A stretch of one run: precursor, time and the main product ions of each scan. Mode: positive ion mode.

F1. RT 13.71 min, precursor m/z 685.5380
101.0690/5
263.1668/3
282.2859/3
445.3626/2
545.4087/2
664.6213/2
665.6404/3
667.6425/3
682.5868/2
682.6406/5
683.4518/2
683.5256/10
683.6385/3
685.5373/100

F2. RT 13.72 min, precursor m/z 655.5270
180.1146/3
277.1805/4
282.2772/4
346.2520/8
638.6173/3
652.4443/3
652.4943/6
653.4204/3
653.5103/59
655.5269/100

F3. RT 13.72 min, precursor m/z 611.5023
235.2007/4
238.1442/6
263.1637/10
264.1656/5
268.2708/7
309.3337/4
330.2524/9
435.7754/4
608.4135/19
608.4472/12
608.5630/16
609.4297/24
609.4860/51
611.4994/100

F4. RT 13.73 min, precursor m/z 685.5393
101.0709/7
149.0001/2
263.1656/2
282.2849/2
300.2791/2
664.6207/2
665.6245/2
667.6323/3
682.5126/3
682.5562/3
682.6264/4
683.5223/11
683.6304/4
685.5380/100

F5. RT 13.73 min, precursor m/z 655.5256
264.1725/3
307.2779/3
330.2540/3
346.2514/7
347.2505/3
348.2614/7
652.5053/4
653.5132/65
655.5269/100

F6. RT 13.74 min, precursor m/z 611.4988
95.0858/3
151.1515/4
219.2118/3
239.2454/3
324.2133/3
330.2571/6
471.3844/5
519.4695/4
608.4206/33
608.4696/6
608.5170/5
609.4249/15
609.4819/45
611.4984/100

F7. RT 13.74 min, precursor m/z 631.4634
174.0692/5
180.1388/5
267.1346/24
307.2595/8
324.2045/58
325.2160/15
330.2549/5
613.5142/13
628.4946/22
628.7670/20
629.0995/8
629.5126/61
629.7617/10
631.4644/100

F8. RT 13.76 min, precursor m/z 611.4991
83.0592/5
95.0849/7
149.1298/5
263.1673/12
281.2493/5
307.2675/6
471.3691/7
591.5148/6
608.4150/24
608.4875/8
609.3458/7
609.4340/12
609.4865/73
611.4976/100

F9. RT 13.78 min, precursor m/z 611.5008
149.8213/3
263.1566/6
272.6980/4
328.2354/4
471.3678/3
473.4325/3
573.5147/5
591.5303/4
607.9482/3
608.4188/8
608.5705/4
609.4293/11
609.4852/34
611.4988/100

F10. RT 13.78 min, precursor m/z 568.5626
252.1509/7
264.2696/8
282.2821/40
300.2893/26
301.2914/16
310.3111/15
312.3315/9
331.2572/7
552.5264/8
565.4193/19
565.5718/11
566.4673/16
566.5494/15
568.5621/100

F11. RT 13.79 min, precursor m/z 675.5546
170.1163/3
214.2356/4
324.2073/4
448.3290/4
493.3346/4
537.5165/4
637.5091/4
638.9486/3
671.5198/5
672.4185/6
672.5123/12
673.5310/40
673.6200/4
675.5473/100

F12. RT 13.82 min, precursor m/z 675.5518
101.0685/6
275.1694/7
332.7898/7
356.2764/7
360.2300/7
416.2754/7
496.3550/7
520.4978/6
591.4090/6
671.5308/6
672.4927/7
672.5273/18
673.5361/39
675.5545/100

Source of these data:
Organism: Mus musculus
Instrument: maXis
Study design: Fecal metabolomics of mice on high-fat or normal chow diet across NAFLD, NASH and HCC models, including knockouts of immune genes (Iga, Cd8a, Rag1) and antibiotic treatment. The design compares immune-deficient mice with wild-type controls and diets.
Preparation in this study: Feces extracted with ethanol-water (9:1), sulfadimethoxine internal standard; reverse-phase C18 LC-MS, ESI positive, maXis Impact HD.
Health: NASH, HCC, CD8KO
Extract: ethanol-water (9:1)
Treatment: high-fat diet
Strain: C57Bl/6
Antibiotics: none
Time: 11 months
Method: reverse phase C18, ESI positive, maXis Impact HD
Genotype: Cd8a knockout
Material: feces
Dataset: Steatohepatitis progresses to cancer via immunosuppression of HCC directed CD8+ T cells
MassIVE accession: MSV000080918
